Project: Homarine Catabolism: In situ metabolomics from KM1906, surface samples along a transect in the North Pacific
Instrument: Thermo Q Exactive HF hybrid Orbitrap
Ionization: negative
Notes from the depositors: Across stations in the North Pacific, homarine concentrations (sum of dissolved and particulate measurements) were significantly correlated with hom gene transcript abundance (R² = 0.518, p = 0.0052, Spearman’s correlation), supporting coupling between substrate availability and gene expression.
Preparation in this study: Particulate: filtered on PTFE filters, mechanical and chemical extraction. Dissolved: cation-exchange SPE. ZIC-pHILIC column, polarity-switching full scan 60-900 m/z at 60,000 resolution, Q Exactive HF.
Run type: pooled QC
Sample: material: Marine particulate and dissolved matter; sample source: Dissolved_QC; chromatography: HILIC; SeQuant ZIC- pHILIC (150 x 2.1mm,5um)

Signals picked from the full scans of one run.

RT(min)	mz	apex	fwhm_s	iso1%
4.13	61.116	4.5e4	7	-
4.16	136.051	1.2e5	20	-
4.16	123.027	5.0e4	6	-
4.19	105.045	1.1e5	16	-
4.19	157.011	7.7e4	29	-
4.19	166.957	6.4e4	17	-
4.19	164.035	6.0e4	7	-
4.21	65.013	1.2e5	9	-
4.21	65.997	1.1e5	22	-
4.21	133.051	7.8e4	7	-
4.21	138.066	5.1e4	7	-
4.21	124.084	3.6e4	6	-
4.23	212.240	1.3e5	27	-
4.23	227.202	7.5e4	6	-
4.23	337.907	6.1e4	6	-
4.23	165.019	5.4e4	7	-
4.24	206.046	8.0e4	45	-
4.24	215.082	6.3e4	8	-
4.24	95.975	4.8e4	11	-
4.26	138.019	2.0e5	11	-
4.26	168.050	7.5e4	63	-
4.27	81.045	1.2e5	7	-
4.27	87.008	1.1e5	25	-
4.30	114.935	6.8e4	38	-
4.32	61.027	5.2e4	9	-
4.32	91.980	4.6e4	4	-
4.33	74.024	7.0e4	8	-
4.37	82.029	2.2e5	4	-
4.37	145.051	1.8e5	9	-
4.37	92.024	1.8e5	6	-
4.37	148.051	1.2e5	10	-
4.37	150.066	1.1e5	16	-
4.37	99.019	8.6e4	20	-
4.37	61.036	7.4e4	28	-
4.37	171.067	7.3e4	15	-
4.37	109.941	6.9e4	9	-
4.37	63.961	6.4e4	21	-
4.37	93.017	5.1e4	20	-
4.38	61.036	1.1e5	15	-
4.38	78.966	7.7e4	40	-
4.38	170.996	6.2e4	10	-
4.40	194.076	1.4e5	40	-
4.40	228.932	1.1e5	31	-
4.40	164.035	5.8e4	6	-
4.41	227.202	8.8e4	20	-
4.43	170.027	4.5e4	9	-
4.43	100.039	4.5e4	7	-
4.44	169.098	6.1e4	11	-
4.44	150.001	4.3e4	7	-
4.46	138.019	2.6e5	31	-
4.46	212.133	1.3e5	20	-
4.46	261.096	1.0e5	47	-
4.47	167.057	9.3e4	67	-
4.49	473.283	1.3e5	13	-
4.49	195.906	7.8e4	27	-
4.49	144.975	5.8e4	9	-
4.52	105.045	5.7e4	4	-
4.55	161.035	9.5e4	34	-
4.55	209.999	7.4e4	10	-
4.55	249.970	5.9e4	6	-
4.58	146.024	5.5e4	11	-
4.61	65.013	2.6e5	8	-
4.61	145.051	2.5e5	23	-
4.61	92.024	2.1e5	6	-
4.61	68.013	1.6e5	5	-
4.61	111.055	1.6e5	24	-
4.61	65.997	1.6e5	12	-
4.61	136.051	1.4e5	8	-
4.61	130.040	1.4e5	6	-
4.61	163.062	1.2e5	5	-
4.61	171.067	1.1e5	16	-
4.61	110.035	1.0e5	14	-
4.63	188.035	1.9e5	33	-
4.63	112.985	7.0e4	13	-
4.64	138.066	9.4e4	8	-
4.64	96.056	6.1e4	16	-
4.64	91.980	3.7e4	8	-
4.66	107.024	7.8e4	9	-
4.68	212.130	1.2e5	12	-
4.69	459.327	6.1e4	5	-
4.71	95.032	1.2e5	23	-
4.71	293.176	1.1e5	102	-
4.71	258.921	9.1e4	35	-
4.71	336.899	7.9e4	44	-
4.71	129.060	4.9e4	14	-
4.74	150.066	1.2e5	15	-
4.74	215.083	6.3e4	7	-
4.75	144.975	9.0e4	14	-
4.75	283.630	6.7e4	9	-
4.78	77.968	7.2e4	59	-
4.78	129.055	5.7e4	10	-
4.80	134.972	5.1e4	12	-
4.85	146.024	6.4e4	11	-
4.86	95.975	5.7e4	34	-
4.86	216.076	5.3e4	5	-
4.89	227.202	7.9e4	18	-
4.89	166.957	6.4e4	13	-
4.89	112.985	4.7e4	5	-
4.91	206.163	7.2e4	15	-
4.94	212.241	1.4e5	10	-
